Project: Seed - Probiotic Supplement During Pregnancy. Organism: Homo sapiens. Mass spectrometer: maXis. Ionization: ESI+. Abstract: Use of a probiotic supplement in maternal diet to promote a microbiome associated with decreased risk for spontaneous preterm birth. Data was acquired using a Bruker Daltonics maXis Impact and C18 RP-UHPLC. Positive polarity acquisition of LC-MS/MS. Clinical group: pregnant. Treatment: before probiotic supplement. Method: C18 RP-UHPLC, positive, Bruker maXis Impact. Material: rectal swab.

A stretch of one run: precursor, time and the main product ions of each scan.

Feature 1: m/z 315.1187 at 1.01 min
m/z (Th)  INTENSITY
-------------------
105.0323  363
149.0583  1000
150.0600  156
189.0508  48

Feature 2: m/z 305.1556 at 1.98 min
m/z (Th)  INTENSITY
-------------------
122.0341  10
137.0579  109
305.1555  1000

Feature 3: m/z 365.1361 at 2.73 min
m/z (Th)  INTENSITY
-------------------
164.0691  35
243.0983  36
305.1549  311
306.1594  81
347.1666  52
363.1604  1000
365.1333  117

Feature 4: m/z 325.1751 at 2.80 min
m/z (Th)  INTENSITY
-------------------
84.0804   60
98.0589   63
112.0727  91
125.0710  80
126.0545  98
130.0855  65
207.1129  203
225.1213  378
226.1269  78
227.1240  67
288.1633  52
307.1574  155
308.1677  67
323.1458  48
325.1739  1000

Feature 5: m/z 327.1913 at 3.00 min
m/z (Th)  INTENSITY
-------------------
84.0773   22
116.1057  144
123.1144  33
142.1216  25
155.0849  21
165.0652  17
167.0821  17
168.0590  16
181.0913  17
183.0823  43
193.1376  26
195.0782  20
207.0789  34
209.0953  33
211.0739  1000
211.1399  20
212.0776  195
213.0763  20
221.1243  25
225.0884  37
235.0822  33
239.1051  21
247.0714  31
249.0882  56
251.1018  40
259.1486  28
269.1169  73
270.1198  21
291.2061  29
309.2233  16
325.1565  16

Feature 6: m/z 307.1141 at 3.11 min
m/z (Th)  INTENSITY
-------------------
168.0706  10
189.0500  50
195.0330  18
204.0716  11
213.0398  38
219.0619  149
220.0652  17
229.0141  18
231.0476  18
234.0842  1000
235.0871  80
247.0241  14
252.0928  19
278.1104  35
279.1184  12
294.1089  15

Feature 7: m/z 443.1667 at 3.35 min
m/z (Th)  INTENSITY
-------------------
123.0418  15
139.0370  21
147.0374  17
151.0365  26
157.0636  17
159.0775  59
187.0726  41
204.0757  22
219.0999  23
231.1028  50
249.1092  192
250.1122  40
259.1064  15
275.1299  13
280.1086  13
285.0757  27
289.1028  13
296.0551  13
303.0854  17
304.0854  14
306.0737  16
359.0862  13
428.1427  18
432.1161  15
441.1977  14
441.2436  27
443.1667  1000

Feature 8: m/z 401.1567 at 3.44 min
m/z (Th)  INTENSITY
-------------------
115.9568  404
153.0505  373
161.0612  172
167.0350  388
167.0689  659
173.0566  194
185.1142  386
220.0258  178
221.0791  224
238.0327  235
363.1032  196
373.1349  172
399.2043  1000
399.2576  309
399.2929  178
401.1533  273

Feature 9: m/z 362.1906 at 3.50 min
m/z (Th)  INTENSITY
-------------------
89.0579   112
111.0814  119
167.0706  134
175.0746  122
207.1472  116
211.0753  148
229.0744  140
246.1020  109
342.1738  112
359.6798  122
360.1842  197
362.1924  1000

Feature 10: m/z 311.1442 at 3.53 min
m/z (Th)  INTENSITY
-------------------
105.0307  125
105.0680  82
129.0640  59
149.0589  156
155.0813  83
165.0667  109
167.0852  55
170.0712  56
178.0748  66
179.0824  60
183.0775  83
195.0814  65
197.0930  75
199.0698  69
202.0755  99
207.0773  107
211.0755  226
212.0813  93
218.0683  57
219.0789  111
225.0512  60
225.0888  197
226.0881  87
227.0605  54
236.0809  73
237.0877  121
245.0954  194
249.1455  115
251.1096  103
255.0766  58
263.1039  66
264.1064  53
293.1296  54
293.2202  59
309.1653  245
311.1447  1000

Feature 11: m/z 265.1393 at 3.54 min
m/z (Th)  INTENSITY
-------------------
153.0224  98
165.0240  50
171.0296  88
190.0569  51
209.0475  166
227.0578  262
245.0666  121
246.1830  64
247.1877  72
249.1468  85
263.1319  49
265.1393  1000

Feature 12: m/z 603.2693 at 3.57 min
m/z (Th)  INTENSITY
-------------------
209.0472  19
227.0576  402
228.0612  47
245.0685  417
246.0721  46
263.0789  252
264.0826  28
397.1516  11
415.1635  1000
416.1669  205
417.1666  39
419.1555  11
433.1745  25

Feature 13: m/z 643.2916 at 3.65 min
m/z (Th)  INTENSITY
-------------------
199.0751  17
209.0946  15
211.0742  1000
212.0771  145
213.0814  22
223.0730  15
223.1093  14
225.0900  117
226.0938  21
233.0946  20
235.0754  17
237.0906  62
238.0940  17
251.1049  121
253.0851  349
254.0872  65
257.0944  19
261.1255  52
262.1281  12
267.1009  37
269.1167  107
270.1201  35
271.0936  16
275.1065  89
276.1059  16
279.1371  205
280.1409  49
293.1166  159
294.1201  33
295.0968  26
297.1486  69
311.1269  625
312.1307  112
313.1339  21
329.1444  17
334.1303  15

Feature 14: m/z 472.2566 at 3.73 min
m/z (Th)  INTENSITY
-------------------
105.0317  78
137.0575  26
149.0588  273
150.0605  42
167.0687  29
176.9960  46
180.1019  61
182.0907  78
182.9722  50
195.0043  30
204.9663  53
220.9885  75
230.0658  26
233.0766  231
234.0821  30
237.0916  27
238.9987  78
249.0425  26
250.0447  28
261.1095  183
263.1246  148
265.0155  154
265.1414  143
267.0530  32
268.0525  26
281.0324  38
283.0268  113
301.1657  29
347.1705  258
348.1769  44
397.1463  27
459.2283  74
469.2365  39
469.7519  45
470.2523  27
472.2572  1000

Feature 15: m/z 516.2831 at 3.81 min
m/z (Th)  INTENSITY
-------------------
89.0590   32
180.0995  53
233.0779  54
251.1664  53
277.0945  41
289.1414  63
305.1348  75
307.1482  25
307.1890  64
337.1046  33
357.1816  61
358.1846  37
390.2000  24
516.2841  1000

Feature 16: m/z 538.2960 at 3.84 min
m/z (Th)  INTENSITY
-------------------
133.0820  59
177.1129  34
181.0499  33
210.1155  32
221.1232  33
225.0921  32
239.1440  34
337.1029  143
418.2414  31
477.2395  33
535.2785  56
536.2930  49
536.3428  33
538.2962  1000

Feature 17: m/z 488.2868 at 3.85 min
m/z (Th)  INTENSITY
-------------------
110.0711  53
168.1015  28
178.0962  258
179.0956  19
180.1011  59
181.1030  14
184.1068  57
185.1073  17
196.1067  1000
197.1095  113
198.1126  13
233.0753  23
261.1060  11
273.1253  11
277.1054  29
279.1194  11
345.1420  12
345.1870  10
361.1403  13
361.1865  17
386.1894  10
470.2817  11
474.3579  25
486.2410  14
488.2875  183

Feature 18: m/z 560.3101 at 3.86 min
m/z (Th)  INTENSITY
-------------------
89.0581   22
133.0853  15
139.0433  14
233.0792  42
249.1408  17
267.1608  17
333.0641  44
335.1827  17
337.1022  61
351.1766  19
351.2150  14
391.1888  16
437.2197  15
557.2899  35
560.3082  1000

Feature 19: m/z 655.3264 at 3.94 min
m/z (Th)  INTENSITY
-------------------
337.1032  107
337.1959  17
338.1080  18
339.1130  29
339.1559  1000
340.1594  201
341.1606  25
343.1116  14
451.1658  10
505.1865  16
653.2252  16

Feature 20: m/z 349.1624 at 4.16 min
m/z (Th)  INTENSITY
-------------------
93.0688   78
113.9617  77
133.1012  87
155.1058  73
159.0850  73
233.0841  110
240.1194  71
261.1047  73
287.2062  82
290.2130  71
333.2022  138
334.2042  102
334.2397  75
349.1627  1000

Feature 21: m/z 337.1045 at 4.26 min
m/z (Th)  INTENSITY
-------------------
160.9855  27
179.1130  26
226.0606  24
273.0984  26
318.2450  39
319.2372  34
335.1819  1000
337.1061  149

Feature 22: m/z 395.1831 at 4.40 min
m/z (Th)  INTENSITY
-------------------
123.0815  18
133.1008  23
149.0567  22
168.1028  24
208.0963  20
231.1757  16
320.1376  159
321.1395  47
393.2277  46
393.2683  59
395.1833  1000

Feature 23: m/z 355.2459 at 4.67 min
m/z (Th)  INTENSITY
-------------------
93.0691   81
107.0811  50
129.0714  54
131.0844  69
145.0657  54
160.9889  58
175.1122  55
186.9965  50
237.0861  64
353.2273  214
355.2465  1000

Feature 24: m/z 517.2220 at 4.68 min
m/z (Th)  INTENSITY
-------------------
81.0694   21
107.0475  26
121.0639  19
157.0703  13
164.0695  18
179.0738  15
216.0930  13
247.0742  19
261.1118  27
274.1569  15
275.1023  14
303.1530  18
307.1510  13
315.1369  16
320.1385  165
321.1449  28
515.1972  31
515.2985  43
517.2209  1000

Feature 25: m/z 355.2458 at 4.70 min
m/z (Th)  INTENSITY
-------------------
133.0654  79
148.1161  54
353.2317  617
355.2429  1000

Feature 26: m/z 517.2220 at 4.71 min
m/z (Th)  INTENSITY
-------------------
107.0819  59
133.1029  49
168.0974  39
259.0925  39
320.1350  149
333.1750  42
345.1187  40
363.2057  38
497.3040  43
499.3049  38
500.3581  52
514.3166  53
515.2028  59
515.2766  91
515.3120  108
517.2213  1000

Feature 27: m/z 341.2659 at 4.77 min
m/z (Th)  INTENSITY
-------------------
79.0541   30
81.0688   37
94.0641   87
95.0712   203
105.0335  131
105.0697  91
108.0795  65
109.1003  71
121.0868  53
122.0952  42
123.1164  34
131.0871  33
133.1009  104
134.0953  35
135.1016  34
143.0885  35
148.1097  45
150.1270  1000
151.1278  88
163.0737  131
165.0710  30
169.1015  50
211.0620  76
229.0725  56
247.0853  53
254.1156  29
273.1342  39
322.2357  114
339.1782  52
341.2658  415

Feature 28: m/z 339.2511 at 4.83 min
m/z (Th)  INTENSITY
-------------------
81.0715   25
105.0319  48
119.0859  28
133.0650  20
149.0597  22
163.0721  37
181.0638  23
187.1172  21
197.0834  55
198.0846  24
211.0634  28
213.0783  20
215.0929  38
229.0724  77
231.0914  21
237.1158  22
241.1075  33
244.0991  20
247.0818  40
255.1254  35
258.0772  40
275.2220  21
276.0850  21
337.1026  102
339.2509  1000

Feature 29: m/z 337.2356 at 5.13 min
m/z (Th)  INTENSITY
-------------------
120.0778  46
126.0902  51
138.0905  76
146.0274  36
149.0585  43
150.1282  42
180.1011  1000
181.1059  92
191.0177  38
204.0313  70
206.0486  558
207.0495  50
218.0530  39
224.0596  250
242.0686  89
319.2717  65
331.1307  276
335.2179  77
337.2358  315

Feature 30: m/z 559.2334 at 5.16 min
m/z (Th)  INTENSITY
-------------------
137.0572  7
171.0983  5
203.0669  6
223.0741  8
247.0724  21
248.0784  5
261.0751  7
276.1184  6
305.1174  5
318.1248  9
320.1391  209
321.1455  56
322.1433  9
338.1460  9
347.1573  7
445.2527  7
447.2710  10
469.1967  14
497.3268  5
499.2109  5
503.2988  8
505.3200  7
557.2184  9
557.3118  13
557.3582  7
559.2332  1000
